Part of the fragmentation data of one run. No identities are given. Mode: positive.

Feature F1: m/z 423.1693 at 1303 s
m/z (Th),int
108.0429,41
120.0432,7
126.0518,28
136.0382,100
137.0406,6
154.0513,8
237.0802,9
369.2401,10
387.2548,10
421.2286,7

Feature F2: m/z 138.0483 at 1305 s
m/z (Th),int
79.0113,12
108.0623,15
109.0507,38
120.0431,100
121.0649,16
123.0611,29

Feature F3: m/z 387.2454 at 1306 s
m/z (Th),int
136.9723,30
154.9843,28
172.9955,38
308.9756,100
309.9775,14
310.9662,12
326.9853,26
351.2260,12
369.2340,22
385.2548,27

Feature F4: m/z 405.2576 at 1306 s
m/z (Th),int
305.2264,21
323.2369,39
324.2379,11
333.2179,13
351.2320,100
352.2348,27
353.2473,24
369.2415,78
370.2451,17
387.2516,31

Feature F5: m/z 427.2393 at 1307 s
m/z (Th),int
98.0910,8
107.0796,1
120.0476,1
349.2664,2
354.2416,2
380.3307,18
381.3329,4
425.2224,1
425.3137,1
427.2438,100

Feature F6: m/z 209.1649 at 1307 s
m/z (Th),int
94.0594,8
115.0520,100
121.0731,34
122.0793,12
134.0807,9
135.0901,13
140.0469,25
142.0656,8
153.1020,16
169.0757,9

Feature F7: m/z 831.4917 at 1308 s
m/z (Th),int
427.2428,49
428.2467,13
429.2613,100
430.2606,18
441.2023,1
445.2554,1
447.2654,2
469.2599,1
524.2454,1
831.4822,1

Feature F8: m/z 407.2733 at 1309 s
m/z (Th),int
105.0683,17
307.2412,27
325.2513,24
335.2358,22
351.2307,24
353.2465,100
354.2491,26
369.2411,18
371.2566,45
389.2691,20

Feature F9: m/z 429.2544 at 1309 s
m/z (Th),int
98.0918,5
99.0955,1
120.0369,1
380.3292,3
381.3320,15
382.3387,2
426.3352,4
427.0083,1
427.3335,40
429.2592,100

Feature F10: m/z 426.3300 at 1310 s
m/z (Th),int
98.0927,12
109.0956,1
136.0378,1
353.2482,3
354.2448,1
371.2484,1
380.3310,37
381.3327,9
389.2636,2
426.3352,100

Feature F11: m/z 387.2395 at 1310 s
m/z (Th),int
105.0652,2
136.9720,9
154.9857,7
172.9973,6
294.2169,3
308.9733,22
309.9718,3
310.9692,3
326.9835,5
387.2342,100

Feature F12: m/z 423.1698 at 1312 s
m/z (Th),int
108.0418,25
126.0533,17
136.0378,100
137.0425,7
146.0284,5
154.0491,16
164.0364,16
265.0800,23
380.3290,9
405.1681,5

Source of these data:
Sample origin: Streptomyces
Mass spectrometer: GCT
This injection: setting: marine sponge-associated; material: bacterial culture isolated from marine sponge
Data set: Streptomyces from around Sabang island
